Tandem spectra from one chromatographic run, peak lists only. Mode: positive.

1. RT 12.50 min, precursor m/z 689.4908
127.146 69
158.966 129
167.143 69
304.965 70
381.312 78
388.245 73
465.242 129
577.370 379
686.436 129
689.489 999

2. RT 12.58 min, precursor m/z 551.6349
80.950 709
160.038 674
184.888 883
214.885 755
226.956 662
255.064 755
279.141 802
289.132 802
347.242 999
451.020 813

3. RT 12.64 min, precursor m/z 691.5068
148.987 43
226.953 71
577.369 73
579.383 96
580.386 79
649.230 45
689.437 94
689.495 257
689.560 46
691.507 999

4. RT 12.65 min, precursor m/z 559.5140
105.067 169
158.968 221
226.951 384
275.228 146
292.256 179
359.247 169
385.145 171
452.428 149
515.309 216
559.514 999

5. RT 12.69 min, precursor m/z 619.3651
80.950 139
184.890 216
190.978 127
216.926 131
242.291 131
323.102 123
357.225 125
472.521 127
593.952 131
619.366 999

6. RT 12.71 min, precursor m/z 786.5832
87.048 205
133.094 126
157.117 159
184.073 146
280.091 151
315.141 126
576.964 130
669.605 136
784.564 283
786.585 999

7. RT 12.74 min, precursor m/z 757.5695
158.962 110
184.058 120
226.948 163
244.160 136
289.141 101
329.771 99
483.367 147
645.446 140
691.506 107
757.567 999

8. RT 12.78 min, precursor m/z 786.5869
87.045 116
200.951 98
204.069 106
353.170 116
380.963 109
560.509 233
647.425 110
674.468 174
784.574 274
786.583 999

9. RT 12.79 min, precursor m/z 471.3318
90.982 135
135.006 175
210.987 156
249.226 139
287.126 123
294.356 144
319.001 137
425.329 137
433.175 125
471.330 999

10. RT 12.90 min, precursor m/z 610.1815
149.046 230
221.077 164
239.097 180
266.999 184
281.055 198
285.005 297
299.059 363
300.061 278
355.068 999
356.070 235

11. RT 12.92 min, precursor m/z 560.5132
103.052 327
109.105 355
153.075 303
252.875 332
382.993 322
427.223 327
433.210 383
476.956 341
558.548 341
560.517 999

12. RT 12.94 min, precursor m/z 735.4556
86.926 117
184.077 135
185.114 110
186.119 122
226.948 194
235.912 139
366.801 115
390.958 117
733.481 132
735.446 999

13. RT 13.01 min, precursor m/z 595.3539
226.954 141
255.044 135
324.902 193
372.159 139
391.882 131
525.295 223
537.396 999
538.399 141
539.399 167
593.589 139

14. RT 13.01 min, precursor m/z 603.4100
160.894 125
180.102 142
216.922 243
239.046 121
264.893 121
343.227 150
537.074 123
537.393 999
601.466 140
603.402 518

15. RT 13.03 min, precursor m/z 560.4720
84.061 837
90.981 881
183.135 837
226.118 837
313.088 808
375.241 940
379.207 837
515.204 911
516.314 999
516.369 970

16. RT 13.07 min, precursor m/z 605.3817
90.058 66
111.114 70
153.151 59
176.131 55
290.994 59
537.393 999
538.403 358
539.389 127
540.392 58
603.402 162

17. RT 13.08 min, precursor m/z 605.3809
143.009 90
181.155 81
469.388 79
536.613 85
536.732 103
537.392 999
538.395 670
539.384 172
558.478 78
603.405 392

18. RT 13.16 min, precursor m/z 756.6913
87.044 93
121.877 106
175.951 91
184.072 143
184.102 99
192.097 102
242.283 999
243.287 253
243.936 110
537.402 130

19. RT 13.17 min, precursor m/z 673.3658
116.049 57
259.130 59
310.927 58
320.869 54
537.393 999
537.471 65
537.504 70
538.394 328
539.392 172
594.126 54

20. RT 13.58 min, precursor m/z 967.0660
279.938 178
288.075 246
340.929 146
420.259 162
461.964 144
877.795 158
896.266 153
922.017 999
922.909 151
923.013 255

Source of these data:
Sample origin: Mus musculus
Mass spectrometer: maXis
Run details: extract: ethanol-water (9:1); method: extraction ethanol-water (9:1); C18 positive ESI; sex: female; genotype: germ free; health: healthy
Project: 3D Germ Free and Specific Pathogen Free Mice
